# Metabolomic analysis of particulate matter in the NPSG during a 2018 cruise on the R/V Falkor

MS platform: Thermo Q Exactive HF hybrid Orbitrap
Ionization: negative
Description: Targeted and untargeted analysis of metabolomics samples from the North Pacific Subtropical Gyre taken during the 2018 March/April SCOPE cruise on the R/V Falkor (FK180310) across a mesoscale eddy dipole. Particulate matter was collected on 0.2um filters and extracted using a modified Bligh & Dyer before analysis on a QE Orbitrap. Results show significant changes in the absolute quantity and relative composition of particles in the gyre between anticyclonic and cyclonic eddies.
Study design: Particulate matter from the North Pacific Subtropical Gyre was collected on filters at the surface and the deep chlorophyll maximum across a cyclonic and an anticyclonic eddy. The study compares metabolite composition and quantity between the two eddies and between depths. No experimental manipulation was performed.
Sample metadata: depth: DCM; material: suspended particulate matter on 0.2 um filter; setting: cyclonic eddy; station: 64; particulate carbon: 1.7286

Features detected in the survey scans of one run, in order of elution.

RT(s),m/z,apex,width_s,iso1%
1209,443.853,5.0e5,35,-
1209,149.046,3.7e5,27,-
1209,160.051,3.2e5,7,-
1209,606.784,3.0e5,29,-
1209,111.019,3.0e5,7,-
1209,190.073,2.8e5,13,-
1209,564.795,2.7e5,28,-
1209,69.008,2.7e5,28,-
1209,116.024,2.7e5,22,-
1209,123.019,2.7e5,21,-
1209,114.019,2.6e5,27,-
1209,172.062,2.5e5,31,-
1209,67.029,2.3e5,7,-
1209,202.073,2.2e5,13,-
1209,366.844,2.0e5,14,-
1209,114.985,1.7e5,9,-
1210,60.870,6.3e5,6,-
1210,119.024,2.8e5,44,-
1210,383.857,2.6e5,5,-
1210,312.893,2.3e5,36,-
1210,540.807,2.2e5,42,-
1210,191.958,1.8e5,17,-
1211,61.115,6.7e5,14,-
1211,180.931,1.7e5,20,-
1212,409.855,5.1e5,14,-
1212,74.024,4.5e5,13,-
1212,402.372,2.8e5,12,-
1212,575.789,2.7e5,11,-
1212,833.727,2.5e5,15,-
1212,432.816,2.5e5,34,-
1212,674.269,2.5e5,10,-
1212,641.283,2.4e5,12,-
1212,736.798,2.4e5,14,-
1212,206.911,2.2e5,42,-
1212,84.008,2.1e5,10,-
1212,76.003,1.8e5,9,-
1212,206.929,1.8e5,19,-
1212,293.920,1.8e5,10,-
1212,135.030,1.6e5,6,-
1212,120.019,1.6e5,8,-
1212,368.871,1.5e5,9,-
1212,182.931,6.8e5,44,-
1212,674.775,4.8e5,33,-
1212,93.033,3.2e5,263,-
1212,841.709,3.0e5,13,-
1212,143.107,2.5e5,12,-
1212,258.909,2.4e5,14,-
1212,398.361,2.4e5,20,71
1212,752.759,2.4e5,9,-
1212,671.793,2.1e5,18,-
1212,288.920,1.9e5,14,-
1212,199.170,1.8e5,4,-
1212,622.296,1.6e5,5,-
1212,134.972,1.4e5,7,-
1213,284.899,5.1e5,43,-
1213,97.040,4.4e5,16,-
1213,227.415,3.1e5,26,-
1213,272.901,3.0e5,38,-
1213,61.027,2.8e5,29,-
1213,139.050,2.2e5,14,-
1213,187.955,2.0e5,6,-
1213,191.057,1.7e5,12,-
1213,340.909,1.5e5,14,-
1214,190.943,4.8e5,105,-
1214,95.985,2.4e5,47,-
1214,800.771,2.1e5,15,-
1214,61.009,1.9e5,14,-
1215,410.867,6.2e5,72,-
1215,139.975,3.6e5,20,-
1215,99.044,2.1e5,7,-
1215,108.006,1.7e5,19,-
1216,138.941,6.8e5,45,-
1216,116.958,6.3e5,43,-
1216,376.371,4.2e5,26,-
1216,569.315,3.7e5,41,-
1216,187.062,3.2e5,30,-
1216,789.404,3.0e5,5,-
1216,101.034,2.6e5,41,-
1216,140.046,2.1e5,9,-
1216,166.061,2.0e5,25,-
1216,96.056,1.7e5,12,-
1216,157.015,1.6e5,13,-
1216,258.943,1.6e5,7,-
1217,516.832,4.4e5,13,-
1217,757.746,2.6e5,24,-
1217,525.832,2.5e5,15,-
1217,123.019,2.2e5,9,-
1217,164.977,2.0e5,15,-
1217,504.325,1.8e5,4,-
1217,216.089,1.5e5,6,-
1218,668.764,4.4e5,20,-
1218,454.854,3.4e5,12,-
1218,599.833,3.2e5,28,-
1218,622.795,2.5e5,20,-
1218,451.343,2.4e5,12,-
1218,257.930,2.0e5,10,-
1218,676.110,2.0e5,5,-
1218,315.902,1.7e5,10,-
1219,556.806,6.8e5,47,-
1219,598.800,3.1e5,11,-
1219,144.056,2.5e5,24,-
1219,777.758,2.2e5,7,-
1219,100.039,2.1e5,12,-
1219,514.820,1.9e5,6,-
1219,61.037,1.9e5,20,-
1219,845.226,1.8e5,4,-
1219,288.896,4.5e5,48,-
1219,302.891,4.1e5,22,-
1219,418.841,3.4e5,76,-
1219,747.789,2.9e5,18,-
1219,219.175,2.5e5,25,-
1220,60.870,5.5e5,7,-
1220,227.412,2.8e5,4,-
1220,273.925,2.6e5,40,-
1220,492.835,2.5e5,23,-
1220,420.879,2.4e5,6,-
1220,345.378,1.8e5,5,-
1221,125.035,4.8e5,22,-
1221,61.027,3.2e5,27,-
1221,152.046,2.4e5,37,-
1221,284.906,2.3e5,13,-
1221,249.977,2.2e5,12,-
1221,172.062,1.9e5,11,-
1221,138.030,1.8e5,7,-
1222,727.251,3.1e5,21,-
1222,81.014,2.1e5,18,-
1222,885.694,1.4e5,8,-
1224,90.009,3.8e5,12,-
1224,189.078,3.4e5,40,-
1224,72.008,1.9e5,13,-
1224,425.843,1.8e5,7,-
1224,173.082,1.6e5,11,-
1225,96.008,2.8e5,41,-
1225,789.779,2.1e5,12,-
1225,708.766,2.0e5,4,-
1225,648.118,1.8e5,7,-
1226,409.855,4.1e5,31,-
1226,568.304,3.0e5,27,-
1226,794.729,2.4e5,4,-
1226,886.727,2.1e5,11,-
1226,89.023,1.9e5,27,-
1227,576.801,4.9e5,24,-
1227,463.850,4.7e5,59,-
1227,534.816,4.4e5,7,-
1227,93.008,3.9e5,28,-
1227,724.087,3.1e5,13,-
1227,237.932,3.0e5,14,-
1227,177.947,2.9e5,37,-
1227,383.857,2.2e5,12,-
1227,157.123,2.2e5,17,-
1227,540.806,2.1e5,10,-
1227,185.976,2.1e5,49,-
1227,139.050,1.9e5,11,-
1227,207.953,1.7e5,16,-
1227,489.853,1.5e5,6,-
1227,157.051,6.8e5,13,-
1227,118.040,6.0e5,10,-
1227,470.838,5.1e5,49,-
1227,175.062,5.1e5,15,-
1227,376.869,4.0e5,34,-
1227,177.078,3.5e5,23,-
1227,694.266,2.9e5,18,-
1227,146.035,2.1e5,37,-
1227,420.879,2.0e5,5,-
1227,107.037,1.9e5,5,-
1227,67.029,1.8e5,11,-
1228,284.408,4.4e5,16,-
1228,246.904,3.7e5,57,-
1228,569.814,3.4e5,59,-
1228,821.719,3.3e5,14,-
1228,841.709,3.1e5,5,-
1228,439.856,2.8e5,19,-
1228,363.860,2.5e5,33,-
1228,173.046,2.1e5,10,-
1228,761.750,2.0e5,10,-
1229,780.744,4.7e5,19,-
1229,630.771,1.9e5,12,-
1229,584.806,1.8e5,11,-
1229,257.930,1.5e5,5,-
1230,576.822,2.8e5,11,-
1230,150.030,1.9e5,18,-
1230,524.868,1.5e5,5,-
1231,61.017,5.1e5,27,-
1231,629.780,3.5e5,19,-
1231,312.876,3.5e5,51,-
1231,372.879,2.5e5,5,-
1231,641.284,2.0e5,8,-
1232,390.870,6.7e5,9,-
1232,463.351,6.5e5,40,-
1232,409.357,5.8e5,50,-
1232,641.782,3.2e5,7,-
1232,243.919,2.3e5,7,-
1232,717.445,2.2e5,13,-
1232,101.060,1.8e5,9,-
1232,60.974,1.6e5,4,-
1232,211.953,1.6e5,7,-
1233,496.836,5.8e5,5,-
1233,682.765,3.1e5,32,-
1233,704.765,3.0e5,30,-
1233,800.729,2.6e5,10,-
1233,681.753,2.3e5,9,-
1233,297.923,1.7e5,6,-
1234,443.355,4.6e5,16,-
1234,664.307,2.3e5,7,-
1234,674.269,2.3e5,5,-
1235,164.977,2.0e5,15,-
1235,157.015,1.5e5,5,-
1235,108.019,5.6e5,19,-
1235,757.748,3.0e5,28,-
1235,629.804,2.9e5,9,-
1235,160.051,2.9e5,5,-
1235,805.739,2.6e5,13,-
1235,110.043,2.5e5,11,-
1236,715.755,6.0e5,6,-
1236,780.764,4.6e5,11,-
1236,602.802,4.5e5,9,-
1236,676.110,3.8e5,11,-
1236,168.961,3.1e5,66,-
1236,618.811,2.9e5,41,-
1236,564.796,2.2e5,14,-
1236,713.784,2.1e5,12,-
1236,270.917,1.7e5,5,-
1237,269.959,7.1e5,100,-
1237,549.819,4.3e5,37,-
1237,273.925,3.2e5,11,-
1237,822.753,3.1e5,5,-
1237,239.930,3.0e5,9,-
1237,284.906,2.5e5,15,-
1237,663.776,2.5e5,15,-
1237,708.767,2.3e5,11,-
1237,830.736,2.1e5,8,-
1238,60.870,5.1e5,4,-
1238,689.446,2.9e5,8,-
1238,622.296,2.7e5,6,-
1238,108.006,2.0e5,5,-
1238,670.762,1.7e5,21,-
1238,99.005,1.7e5,6,-
1239,227.413,3.0e5,15,-
1239,727.251,2.8e5,9,-
1239,351.874,2.5e5,7,-
1239,759.408,2.3e5,7,-
1239,207.953,1.9e5,5,-
1239,199.170,1.4e5,11,-
1240,454.854,3.1e5,17,-
1240,841.711,2.0e5,11,-
1241,420.879,3.3e5,6,-
1241,717.445,2.7e5,8,-
1242,258.909,4.3e5,6,-
1242,482.872,3.3e5,53,-
1242,704.767,2.9e5,7,-
1242,732.429,2.8e5,6,-
1242,274.926,2.4e5,33,-
1242,134.972,1.8e5,10,-
1242,225.968,2.7e5,17,-
1242,185.971,2.5e5,29,-
1242,782.074,2.3e5,6,-
1242,315.902,2.2e5,19,-
1242,191.958,2.1e5,6,-
1242,211.953,1.8e5,7,-
1243,398.361,1.5e5,13,-
1244,821.720,3.4e5,13,-
1244,621.286,2.4e5,19,-
1244,538.334,2.3e5,27,-
1245,808.062,2.8e5,11,-
1245,878.710,2.4e5,11,-
1245,752.079,2.4e5,6,-
1245,750.262,1.7e5,8,-
1245,249.977,1.7e5,8,-
1245,81.990,1.5e5,6,-
1246,91.021,2.1e5,33,-
1246,529.831,2.0e5,6,-
1247,204.970,5.1e5,101,-
1247,569.336,2.7e5,11,-
1247,630.797,2.4e5,13,-
1247,392.856,2.1e5,11,-
1247,101.034,1.8e5,11,-
1248,496.337,6.1e5,58,-
1248,492.837,1.9e5,8,-
1248,177.078,1.8e5,8,-
1248,156.954,1.6e5,9,-
1249,727.758,5.5e5,18,-
1249,661.453,4.6e5,6,-
1249,676.111,2.2e5,10,-
1249,432.370,2.2e5,8,-
1249,671.793,2.0e5,6,-
1249,641.282,2.0e5,12,-
1249,119.024,1.8e5,6,-
1249,258.943,1.7e5,4,-
1249,349.884,1.6e5,6,-
1249,359.892,1.5e5,11,-
1249,780.745,6.8e5,13,-
1249,682.125,4.5e5,18,-
1249,545.819,4.3e5,56,-
1249,123.970,4.2e5,86,-
1249,124.971,3.7e5,54,-
1249,534.816,3.1e5,19,-
1249,187.062,3.0e5,16,-
1249,61.009,2.2e5,11,-
1249,489.854,1.5e5,10,-
1250,343.897,5.5e5,71,-
1250,782.075,4.5e5,12,-
1250,767.749,4.2e5,9,-
1250,313.918,2.9e5,67,-
1250,458.832,2.5e5,10,-
1250,164.977,2.0e5,5,-
1251,719.432,3.3e5,6,-
1251,695.309,3.1e5,11,-
1251,420.878,3.0e5,8,-
1251,761.751,2.4e5,16,-
1251,61.010,2.1e5,7,-
1251,570.961,1.6e5,10,-
1252,486.856,3.0e5,10,-
1252,81.014,2.3e5,8,-
1252,101.060,1.8e5,7,-
1253,689.449,3.9e5,5,-
1253,504.860,3.0e5,17,-
1253,817.397,2.9e5,11,-
1253,708.769,2.6e5,11,-
1253,340.909,2.1e5,15,-
1253,739.429,2.0e5,7,-
1253,524.806,1.9e5,5,-
1255,214.071,3.0e5,23,-
1255,110.043,1.6e5,11,-
1256,602.305,7.1e5,11,-
1256,724.087,5.6e5,9,-
1256,833.746,3.6e5,12,-
1256,794.729,3.4e5,7,-
1256,754.753,3.4e5,8,-
1256,273.925,3.1e5,22,-
1256,137.035,2.7e5,11,-
1256,664.308,2.4e5,11,-
1256,74.961,2.0e5,8,-
1257,65.997,7.2e5,5,-
1257,90.009,5.6e5,5,-
1257,111.055,5.3e5,4,-
1257,171.067,5.2e5,6,-
1257,125.035,4.0e5,11,-
1257,189.078,3.9e5,18,-
1257,160.051,3.6e5,14,-
1257,93.008,3.6e5,13,-
1257,161.046,3.5e5,17,-
1257,177.947,2.7e5,6,-
1257,173.046,2.5e5,17,-
1257,94.029,2.5e5,4,-
1257,108.006,2.1e5,5,-
1257,67.029,1.7e5,4,-
1257,720.268,1.7e5,7,-
1257,376.882,4.8e5,9,-
1257,800.730,2.7e5,9,-
1257,449.862,2.5e5,12,-
1257,248.927,2.1e5,11,-
1257,258.943,2.0e5,5,-
1258,270.929,6.0e5,101,-
1259,569.815,3.9e5,13,-
1259,101.034,2.2e5,17,-
1260,102.989,3.8e5,48,-
1260,76.969,1.8e5,9,-
1261,60.870,6.4e5,18,-
1261,792.744,4.6e5,11,-
1261,185.971,3.2e5,28,-
1261,745.439,3.1e5,23,-
1261,588.841,2.6e5,11,-
1261,821.719,2.6e5,9,-
1261,61.017,2.5e5,11,-
1261,747.087,2.3e5,7,-
1261,653.794,2.2e5,7,-
1261,181.958,2.1e5,7,-
1262,61.115,6.6e5,33,-
1262,800.772,4.8e5,6,-
1262,689.447,4.2e5,24,-
1262,61.002,4.1e5,6,-
1262,622.296,3.4e5,7,-
1262,186.972,2.4e5,17,-
1262,359.892,2.1e5,6,-
1263,101.060,1.8e5,10,-
1264,108.019,2.5e5,15,-
1264,561.320,2.0e5,4,-
1264,161.046,1.8e5,9,-
1264,80.916,1.4e5,9,-
1264,774.749,2.9e5,6,-
1264,247.931,1.7e5,8,-
1265,167.960,5.5e5,89,-
1265,349.391,2.7e5,8,-
1265,717.292,2.4e5,13,-
1265,664.310,2.2e5,7,-
1265,270.921,2.2e5,25,-
1266,496.338,5.4e5,27,-
1266,760.087,4.9e5,16,-
1266,641.781,3.0e5,10,-
1266,507.334,2.9e5,11,-
1266,814.232,2.9e5,5,-
1266,432.370,2.8e5,6,-
1266,492.837,1.9e5,12,-
1267,864.718,7.1e5,27,-
1267,695.465,3.2e5,15,-
1267,750.263,3.1e5,26,-
1267,164.977,2.3e5,13,-
1267,694.265,1.9e5,8,-
1268,866.716,6.6e5,36,-
1268,897.707,5.3e5,40,-
